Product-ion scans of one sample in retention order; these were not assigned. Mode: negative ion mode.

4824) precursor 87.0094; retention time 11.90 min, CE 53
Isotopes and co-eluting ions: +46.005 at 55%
(56.480,0.30)
(60.063,0.38)
(69.379,0.33)
(70.573,0.33)
(79.313,0.37)
(85.058,0.40)
(87.009,1.00)

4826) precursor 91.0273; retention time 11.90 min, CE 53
(54.973,0.96)
(56.986,0.92)
(59.985,0.90)
(87.886,1.00)

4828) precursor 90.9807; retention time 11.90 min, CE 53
(53.080,0.85)
(59.890,0.98)
(84.335,1.00)

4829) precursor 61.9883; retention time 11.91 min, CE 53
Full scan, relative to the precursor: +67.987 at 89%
(53.949,0.01)
(61.988,1.00)

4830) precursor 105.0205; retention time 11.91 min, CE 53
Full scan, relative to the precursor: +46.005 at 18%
(54.953,0.16)
(59.014,1.00)
(82.016,0.18)
(91.991,0.20)
(92.892,0.17)
(103.079,0.18)

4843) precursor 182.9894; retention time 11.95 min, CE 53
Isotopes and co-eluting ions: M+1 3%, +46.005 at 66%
(68.996,1.00)
(112.987,0.26)

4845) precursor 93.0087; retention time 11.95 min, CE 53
(63.933,0.69)
(65.015,1.00)
(79.065,0.65)

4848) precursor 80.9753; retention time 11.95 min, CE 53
(59.479,0.80)
(63.626,0.79)
(64.235,0.88)
(71.456,0.83)
(76.215,0.91)
(78.734,1.00)

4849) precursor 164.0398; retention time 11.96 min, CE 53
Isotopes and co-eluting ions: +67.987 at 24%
(63.962,0.81)
(64.308,0.60)
(71.407,0.62)
(75.486,0.64)
(90.816,0.65)
(91.991,1.00)
(114.232,0.67)

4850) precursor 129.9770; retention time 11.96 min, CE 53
(61.988,1.00)
(88.041,0.04)
(91.990,0.04)

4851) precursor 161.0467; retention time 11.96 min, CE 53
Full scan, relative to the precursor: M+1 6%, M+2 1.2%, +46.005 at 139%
(57.405,0.73)
(69.695,0.71)
(84.074,0.85)
(155.588,1.00)

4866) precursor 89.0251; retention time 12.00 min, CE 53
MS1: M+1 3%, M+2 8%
(64.011,0.02)
(71.014,0.04)
(87.010,0.02)
(89.025,1.00)

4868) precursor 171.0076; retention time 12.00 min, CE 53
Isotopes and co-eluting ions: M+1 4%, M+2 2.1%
(78.959,1.00)
(96.971,0.02)
(171.007,0.03)

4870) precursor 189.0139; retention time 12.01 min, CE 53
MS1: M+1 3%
(61.988,1.00)
(74.025,0.06)
(91.992,0.06)
(101.073,0.04)
(145.064,0.05)

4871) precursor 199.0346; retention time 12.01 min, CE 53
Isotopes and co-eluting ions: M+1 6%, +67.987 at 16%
(70.030,0.30)
(72.009,0.45)
(91.992,0.58)
(113.037,0.85)
(114.021,0.78)
(122.906,0.32)
(131.048,1.00)
(195.990,0.28)

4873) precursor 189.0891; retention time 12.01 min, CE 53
(60.072,0.03)
(61.988,1.00)
(74.025,0.04)
(91.989,0.05)
(104.036,0.05)
(145.064,0.09)
(151.961,0.04)

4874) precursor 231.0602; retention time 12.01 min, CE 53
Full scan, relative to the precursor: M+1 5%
(68.996,0.67)
(74.025,0.95)
(91.991,0.76)
(104.037,1.00)
(109.003,0.33)
(171.149,0.37)

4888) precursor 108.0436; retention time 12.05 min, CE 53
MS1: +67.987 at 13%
(50.959,0.08)
(61.988,0.23)
(63.962,0.21)
(65.958,0.09)
(75.013,0.42)
(77.029,1.00)
(87.118,0.09)
(91.993,0.14)
(108.043,0.46)

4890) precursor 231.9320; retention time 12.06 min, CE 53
(52.017,0.16)
(74.062,0.20)
(91.991,0.25)
(99.927,1.00)

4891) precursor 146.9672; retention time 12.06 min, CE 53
(61.988,1.00)
(91.990,0.11)
(100.117,0.04)
(123.013,0.04)

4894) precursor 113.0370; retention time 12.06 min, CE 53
(68.996,1.00)

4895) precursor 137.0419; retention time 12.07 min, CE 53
(53.057,0.33)
(54.083,0.34)
(56.014,0.45)
(74.024,0.69)
(91.991,0.49)
(92.048,1.00)

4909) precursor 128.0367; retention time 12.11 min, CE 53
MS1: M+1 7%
(58.262,0.04)
(69.516,0.04)
(101.071,0.05)
(101.194,0.05)
(119.447,0.05)
(128.037,1.00)

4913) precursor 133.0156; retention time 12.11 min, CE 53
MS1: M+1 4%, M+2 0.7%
(58.079,0.26)
(59.933,0.25)
(65.015,0.30)
(75.009,0.41)
(89.025,1.00)
(91.992,0.77)
(92.026,0.88)

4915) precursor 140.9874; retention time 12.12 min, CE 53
(57.967,0.73)
(79.094,0.97)
(91.762,0.95)
(91.993,1.00)

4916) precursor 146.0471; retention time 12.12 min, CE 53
(51.071,0.65)
(92.118,0.72)
(102.057,1.00)
(120.966,0.69)
(139.131,0.77)

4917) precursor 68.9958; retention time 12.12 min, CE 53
(57.310,0.75)
(58.876,1.00)
(60.102,0.78)
(61.062,0.91)
(67.068,0.77)

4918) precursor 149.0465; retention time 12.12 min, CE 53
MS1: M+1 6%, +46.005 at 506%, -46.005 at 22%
(71.906,0.46)
(91.990,0.63)
(134.025,0.58)
(149.048,1.00)

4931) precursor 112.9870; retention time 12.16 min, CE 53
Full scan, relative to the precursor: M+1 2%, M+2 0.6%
(68.996,1.00)
(112.987,0.03)

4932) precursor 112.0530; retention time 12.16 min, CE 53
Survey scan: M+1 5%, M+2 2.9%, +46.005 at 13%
(51.040,0.03)
(96.927,0.03)
(97.391,0.03)
(112.053,1.00)

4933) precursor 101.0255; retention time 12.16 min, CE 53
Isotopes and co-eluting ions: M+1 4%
(59.014,0.27)
(60.983,0.26)
(71.014,0.26)
(73.030,0.61)
(91.994,1.00)
(101.025,0.34)

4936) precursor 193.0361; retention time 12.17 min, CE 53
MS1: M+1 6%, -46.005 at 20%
(52.210,0.67)
(53.332,0.73)
(59.944,0.68)
(91.992,1.00)

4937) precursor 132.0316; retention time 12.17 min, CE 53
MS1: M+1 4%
(58.303,0.39)
(63.802,0.41)
(73.708,0.42)
(92.027,0.57)
(107.038,1.00)

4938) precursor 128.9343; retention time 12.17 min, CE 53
(84.944,1.00)
(91.988,0.65)
(91.994,0.74)
(117.929,0.33)

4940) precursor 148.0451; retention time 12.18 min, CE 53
(56.044,0.58)
(61.721,0.69)
(67.229,0.60)
(81.397,0.68)
(86.701,0.81)
(91.990,1.00)
(105.342,0.72)
(145.795,0.87)

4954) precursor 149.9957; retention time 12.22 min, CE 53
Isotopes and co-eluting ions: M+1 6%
(51.653,0.49)
(61.420,0.51)
(71.310,0.54)
(84.780,0.63)
(97.005,0.72)
(102.052,0.62)
(144.293,0.73)
(149.995,1.00)

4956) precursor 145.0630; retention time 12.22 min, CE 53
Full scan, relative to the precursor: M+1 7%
(55.102,0.18)
(55.562,0.20)
(69.408,0.19)
(76.537,0.21)
(91.991,1.00)
(114.397,0.18)
(142.408,0.20)

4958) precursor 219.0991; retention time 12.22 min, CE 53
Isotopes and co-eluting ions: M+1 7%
(52.009,0.15)
(59.960,0.17)
(74.025,0.79)
(76.970,0.20)
(91.990,0.83)
(131.048,0.30)
(148.878,0.20)
(154.948,1.00)

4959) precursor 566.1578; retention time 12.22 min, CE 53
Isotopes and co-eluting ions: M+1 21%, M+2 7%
(61.988,1.00)
(91.990,0.04)
(130.018,0.03)
(230.182,0.03)
(233.228,0.03)
(300.751,0.03)
(332.005,0.03)
(385.044,0.03)
(499.561,0.03)
(566.158,0.09)

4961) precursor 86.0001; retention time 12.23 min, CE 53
(53.563,0.17)
(56.977,0.17)
(64.982,0.18)
(68.676,0.17)
(86.000,1.00)

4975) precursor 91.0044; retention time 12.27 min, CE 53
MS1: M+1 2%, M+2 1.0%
(50.188,0.82)
(56.381,0.97)
(74.187,1.00)

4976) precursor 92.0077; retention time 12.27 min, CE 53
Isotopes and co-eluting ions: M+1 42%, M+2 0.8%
(52.401,0.76)
(79.413,1.00)

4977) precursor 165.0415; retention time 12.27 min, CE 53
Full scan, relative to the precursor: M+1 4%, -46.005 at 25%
(59.014,0.21)
(75.009,1.00)
(91.993,0.31)
(165.042,0.35)

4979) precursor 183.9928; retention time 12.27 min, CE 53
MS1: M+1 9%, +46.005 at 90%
(68.996,1.00)
(69.999,0.45)
(73.966,0.11)
(91.989,0.16)
(91.994,0.13)
(113.990,0.26)

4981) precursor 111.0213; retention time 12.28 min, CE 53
(68.000,0.08)
(78.959,1.00)
(79.055,0.10)
(111.022,0.17)

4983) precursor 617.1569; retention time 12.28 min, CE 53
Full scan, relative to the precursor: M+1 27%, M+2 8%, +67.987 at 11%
(61.022,0.42)
(91.992,1.00)
(362.668,0.53)
(453.215,0.69)

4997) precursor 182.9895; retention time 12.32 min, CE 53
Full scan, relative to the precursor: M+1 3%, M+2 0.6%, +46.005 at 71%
(68.996,1.00)
(112.987,0.25)

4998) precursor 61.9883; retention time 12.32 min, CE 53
(61.988,1.00)

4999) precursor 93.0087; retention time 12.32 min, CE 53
(61.503,1.00)
(75.142,0.91)
(78.440,0.93)

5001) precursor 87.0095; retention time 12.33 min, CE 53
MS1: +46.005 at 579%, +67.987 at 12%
(59.939,0.31)
(65.906,0.39)
(73.102,0.36)
(87.009,1.00)

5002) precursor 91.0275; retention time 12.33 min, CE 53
(51.243,0.93)
(54.323,0.88)
(55.130,1.00)

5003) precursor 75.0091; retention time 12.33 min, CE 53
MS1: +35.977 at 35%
(50.760,0.11)
(54.849,0.11)
(61.900,0.11)
(75.009,1.00)

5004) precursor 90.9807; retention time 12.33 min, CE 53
(53.971,0.82)
(55.497,0.84)
(56.608,0.90)
(57.172,1.00)
(57.468,0.96)

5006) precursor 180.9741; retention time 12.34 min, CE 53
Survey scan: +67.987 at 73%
(52.915,0.50)
(53.044,0.44)
(91.993,1.00)
(135.008,0.60)

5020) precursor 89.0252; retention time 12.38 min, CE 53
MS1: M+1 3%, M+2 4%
(51.708,0.02)
(54.725,0.02)
(63.595,0.02)
(63.695,0.02)
(70.437,0.02)
(71.014,0.04)
(86.719,0.02)
(89.025,1.00)

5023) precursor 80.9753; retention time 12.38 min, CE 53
(50.924,0.90)
(52.974,0.74)
(55.020,0.85)
(59.019,0.90)
(59.892,0.75)
(59.895,0.97)
(60.091,0.87)
(62.916,0.88)
(64.889,0.81)
(65.016,0.85)
(66.065,0.89)
(70.001,0.78)
(70.044,0.94)
(75.029,1.00)

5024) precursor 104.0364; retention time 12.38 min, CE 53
(72.009,0.47)
(74.025,1.00)
(91.993,0.16)
(104.037,0.49)

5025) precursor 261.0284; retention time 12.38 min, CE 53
(59.014,0.82)
(70.891,0.33)
(80.966,1.00)
(91.991,0.37)
(152.048,0.30)
(195.097,0.37)

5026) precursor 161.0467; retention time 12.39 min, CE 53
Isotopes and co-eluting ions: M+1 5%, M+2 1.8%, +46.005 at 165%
(52.094,0.72)
(52.594,0.75)
(58.881,0.77)
(59.221,0.83)
(68.581,0.94)
(77.562,0.87)
(86.351,0.89)
(89.853,0.93)
(93.179,0.93)
(103.810,0.89)
(116.497,0.87)
(152.385,1.00)

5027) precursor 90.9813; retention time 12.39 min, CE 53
(52.270,0.90)
(52.709,0.95)
(64.823,0.90)
(66.102,0.88)
(81.666,1.00)

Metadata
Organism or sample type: Mus musculus
Acquired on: Thermo Q Exactive Orbitrap
Time: 4 h after injection
Treatment: vehicle (saline)
Material: duodenum intestinal content
This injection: treatment group: Vehicle; chromatography: HILIC; Merck SeQuant ZIC-HILIC (150 x 2.1 mm, 5 µm); sample source: Intestinal content
Study: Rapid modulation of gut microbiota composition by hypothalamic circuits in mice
